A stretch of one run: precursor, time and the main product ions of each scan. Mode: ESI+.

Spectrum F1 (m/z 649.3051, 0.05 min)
155.0723 100
217.1072 31
173.0831 22
649.3017 17
111.0456 14
156.0755 10
83.0504 4
389.1829 3
127.0766 3

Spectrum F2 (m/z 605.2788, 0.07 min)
155.0701 100
217.1103 42
173.0833 34
111.0451 11
156.0753 8
466.4417 6
546.4422 6
184.2129 6
98.9781 6
412.8992 5
90.1139 5

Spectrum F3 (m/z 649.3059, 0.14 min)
155.0701 100
217.1074 26
649.3076 26
173.0809 24
156.0758 11
111.0456 10
83.0503 5
530.8570 3
393.9498 3
530.7791 3
129.0563 3

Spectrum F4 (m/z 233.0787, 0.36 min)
172.9521 100
190.9626 47
154.9415 23
136.9310 7
211.9406 6
193.9299 5

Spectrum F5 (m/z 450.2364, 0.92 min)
433.2068 100
155.0701 98
180.0589 67
434.2099 28
173.0808 18
217.1107 14
156.0758 14
111.0456 13
123.0929 10
389.1867 6
181.0642 4
83.0500 4
228.9950 3

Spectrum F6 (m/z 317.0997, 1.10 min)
216.1263 100
176.0940 32
100.0770 32
159.0664 26
102.0927 18
267.8861 14
294.8683 12
285.8979 12
217.1290 10
261.0342 8
123.1174 8
193.1098 6

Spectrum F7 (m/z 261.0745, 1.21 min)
132.1019 100
86.0970 96
155.0701 95
261.0741 78
84.0457 30
173.0833 29
111.0455 25
84.9611 25
130.0515 24
237.9122 20
217.0312 17
244.1193 17
198.1145 11
116.0544 9
255.9218 7
125.0613 7
189.0357 7
100.0768 7
129.0557 7
163.0564 6
233.0623 6
84.0413 6
87.1009 5
205.1257 5

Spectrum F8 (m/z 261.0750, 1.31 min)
155.0703 100
217.0289 37
173.0832 34
84.9611 26
237.9117 23
111.0454 12
129.0560 11
100.0771 9
173.9987 9
114.0930 8
156.0748 8
235.0405 8
83.0504 8
217.1105 7
116.0540 7
132.1030 7
238.9376 7
173.0699 6
218.9599 6
127.0764 6
86.0971 5
84.0453 5
101.0437 4

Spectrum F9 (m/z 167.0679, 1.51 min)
84.9602 100
116.9663 61
139.9821 43
102.9707 25
167.0701 19
120.9810 14
144.9629 12
149.0709 11
126.0930 9
143.9970 6
115.9715 5
141.0423 5
105.9645 5
80.9464 4
154.9711 4
111.0454 4
124.0772 4
126.9738 4
123.0932 4
117.9675 3
139.0530 3

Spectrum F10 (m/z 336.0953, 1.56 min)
214.0612 100
131.8724 25

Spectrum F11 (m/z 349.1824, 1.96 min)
349.1827 100
307.3838 1
129.1028 1
99.0635 1
197.2321 1

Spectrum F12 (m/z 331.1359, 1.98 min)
331.1360 100
86.0970 1
273.0695 1
132.1033 1

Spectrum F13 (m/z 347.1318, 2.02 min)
347.1309 100
245.1029 1
275.1140 1
259.0811 1
303.1086 1
187.0598 1
136.0630 1
231.0859 1
201.0767 1
88.0769 1
215.0563 1
122.0852 1

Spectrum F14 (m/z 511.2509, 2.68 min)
511.2510 100

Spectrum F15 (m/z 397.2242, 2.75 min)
103.0757 100
147.0472 15
95.0163 15
147.1034 14
109.0319 7
135.0472 6
104.0802 5
191.0733 4
89.0611 4
121.0316 4
165.0601 3

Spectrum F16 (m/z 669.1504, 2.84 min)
215.0028 100
196.9954 33
187.0082 20
216.0042 13
389.0453 10
170.9767 10
257.0494 7
142.9818 7
335.0713 6
214.0069 5
343.0266 4
217.0045 4
197.9972 3
317.0605 3

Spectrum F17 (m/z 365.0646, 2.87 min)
163.0276 100
191.0225 99
365.0655 37
181.0382 29
209.0330 19
119.0017 17
145.0170 10
84.9602 9
137.0120 8
192.0259 6
100.9914 6
164.0311 6

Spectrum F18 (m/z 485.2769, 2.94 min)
103.0756 100
147.0470 36
95.0163 27
147.1013 16
191.0731 11
121.0317 8
89.0611 7
104.0801 6
165.0600 6
135.0471 5
77.0066 5
109.0318 5
145.0680 4
101.0602 4
87.0454 3

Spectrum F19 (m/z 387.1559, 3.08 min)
387.1586 100
155.0700 2
89.0602 2
219.0761 1
133.0859 1
331.1721 1
237.0869 1
173.0810 1
195.1232 1

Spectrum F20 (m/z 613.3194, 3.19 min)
613.3192 100
103.0762 1

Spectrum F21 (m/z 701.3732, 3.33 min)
701.3714 100
701.2026 3
700.3982 1

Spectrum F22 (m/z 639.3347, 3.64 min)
639.3353 100
103.0769 1

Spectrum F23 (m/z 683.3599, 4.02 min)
683.3608 100
155.0719 1

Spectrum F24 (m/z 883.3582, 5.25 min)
883.3567 100
155.0723 16
173.0807 6
217.1068 5
219.0799 5
111.0456 3
433.2056 3
735.3109 2
709.3282 2
717.2983 2
389.1884 2
405.1690 1
261.1374 1
736.3062 1
561.2593 1
718.3024 1
149.0727 1
83.0504 1
710.3298 1
435.1815 1
475.2117 1
543.2509 1
263.1064 1
127.0765 1
621.2806 1
113.0607 1
839.3823 1

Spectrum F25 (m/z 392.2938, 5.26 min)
392.2943 100
310.2161 63
149.0233 44
311.2195 14
150.0267 10
155.0702 7
167.0336 4
293.1854 2
173.0808 2
275.1767 2

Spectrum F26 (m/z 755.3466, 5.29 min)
755.3449 100
155.0723 14
217.1069 6
173.0807 4
433.2057 3
111.0443 2
649.3041 2
156.0757 1
261.1375 1
129.0562 1
89.0609 1
389.1876 1
103.0767 1
671.3021 1
83.0502 1
149.0724 1
650.3163 1
218.1119 1

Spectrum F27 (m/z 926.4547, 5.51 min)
155.0701 100
217.1069 27
173.0807 25
111.0443 13
865.4050 13
156.0735 9
433.2065 7
866.4084 7
389.1799 6
909.4312 6
83.0497 5
261.1329 4
129.0547 4
127.0754 4
910.4351 3
199.0963 3

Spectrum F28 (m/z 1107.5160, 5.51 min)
1107.5184 100
155.0702 3
111.0454 1
173.0827 1

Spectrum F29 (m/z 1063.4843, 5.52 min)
1063.4919 100
155.0704 3
631.3091 1

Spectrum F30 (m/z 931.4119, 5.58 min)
931.4131 100
155.0723 14
217.1071 5
173.0807 5
219.0767 4
111.0443 3
156.0739 2
129.0563 1
433.2138 1
261.1378 1
89.0608 1
218.1136 1
434.2135 1
83.0502 1
220.0815 1

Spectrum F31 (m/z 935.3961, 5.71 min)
935.3986 100
155.0701 10
173.0827 3
103.0771 2
111.0453 2
219.0778 2
217.1092 1
891.4201 1
156.0754 1
743.3464 1
892.4210 1
89.0608 1
417.9612 1
261.1361 1
743.1342 1
199.0984 1
844.8018 1
455.3379 1
217.1558 1

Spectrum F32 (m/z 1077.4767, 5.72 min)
155.0702 100
259.1076 39
219.0798 35
217.1070 31
173.0808 31
149.0709 28
365.1706 23
193.0968 22
111.0456 21
433.2068 13
323.1143 11
175.0873 8
261.1331 8
303.1334 8
83.0506 8
231.1162 8
213.1053 7
156.0755 7
175.0529 7
649.3193 7
389.1864 6
581.2836 6
215.1211 6
241.1010 6
429.1854 6
89.0612 5
129.0563 5
347.1649 5
539.2243 5
475.2152 5
107.0716 4
220.0826 4
260.1136 4

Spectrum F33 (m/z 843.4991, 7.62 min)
843.4998 100
699.4185 55
700.4221 25
103.0774 23
743.4079 12
551.3560 9
744.4099 6
147.1038 6
155.0724 5
725.3943 4
89.0618 4
552.3584 3
701.4255 3
613.3087 3
533.3482 2
147.0494 2
726.4010 2
769.4253 2
133.0882 2
319.1721 2
299.0615 2
173.0817 2
104.0808 2
363.1986 2

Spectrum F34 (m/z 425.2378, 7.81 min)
103.0757 100
181.0709 23
207.0866 16
147.1014 15
163.0627 7
167.0577 7
225.0430 4
104.0790 4
251.1167 3

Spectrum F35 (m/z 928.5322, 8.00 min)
103.0757 100
147.1015 29
207.0865 10
225.0426 7
251.1125 7
181.0710 7
104.0790 5
147.0472 4

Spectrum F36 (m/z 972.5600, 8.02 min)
103.0757 100
147.1015 27
225.0428 11
311.0976 7
207.0866 5
147.0472 5
104.0790 4
91.0578 4
181.0708 4
251.1126 4
89.0602 3
155.0701 3

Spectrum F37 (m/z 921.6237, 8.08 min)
921.6107 100
103.0757 39
147.1014 9
89.0611 6
147.0490 4
95.0163 3
155.0703 3
639.3592 3
104.0802 3
133.0858 2
87.0455 2
225.0464 2
217.1105 1

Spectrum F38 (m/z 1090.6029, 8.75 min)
103.0757 100
147.1015 27
299.0615 15
237.0790 6
147.0472 5
181.0709 5
104.0791 4
89.0602 4
225.0426 4
300.0618 4
167.0554 3
207.0899 3
251.1126 3

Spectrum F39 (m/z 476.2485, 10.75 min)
155.0701 100
433.2057 59
217.1073 32
173.0820 26
389.1863 17
434.2192 14
90.9778 6
111.0448 6
435.2286 4
89.0611 4
390.6581 4
415.4011 4
85.0774 4
161.0249 3
397.7166 3
75.0183 3
132.9401 3
257.8370 3
77.9299 3
83.0513 3

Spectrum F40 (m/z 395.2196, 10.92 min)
331.1770 100
349.1873 84
189.0086 80
174.9902 63
330.8200 54
173.0132 48
177.0081 44
116.9735 39
313.1731 31
332.8202 28
203.0246 26
116.9861 26
158.9964 24
145.0175 24
367.2039 24
351.1880 23
187.0286 20
209.0862 14
332.1850 14
350.7868 13
333.1790 13
170.9966 13
350.8355 13
368.7982 12
131.0014 12
185.0130 11
191.0229 11
350.1955 10
118.9683 9
157.0177 9
366.8001 9
334.8157 9
211.0826 9
191.0030 9
213.0437 9
90.9781 8

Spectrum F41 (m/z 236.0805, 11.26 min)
213.9224 100
236.0804 28
155.0701 24
203.9380 22
201.9225 21
231.9329 20
183.9121 16
169.9353 15
214.0856 11
219.9324 11
113.9639 10
163.0278 9
84.9601 9
214.9260 7
131.9756 6
185.9301 5
111.0451 5
115.9654 4
155.9759 4
226.8958 4

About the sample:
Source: Homo sapiens
Acquired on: Q Exactive
Preparation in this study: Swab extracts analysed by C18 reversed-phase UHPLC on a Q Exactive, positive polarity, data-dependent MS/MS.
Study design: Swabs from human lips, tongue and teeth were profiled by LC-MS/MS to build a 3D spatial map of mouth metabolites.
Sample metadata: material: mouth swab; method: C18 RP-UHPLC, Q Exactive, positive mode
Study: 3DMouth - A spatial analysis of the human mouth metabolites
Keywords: Human, Swab, Mouth, Teeth
Accession: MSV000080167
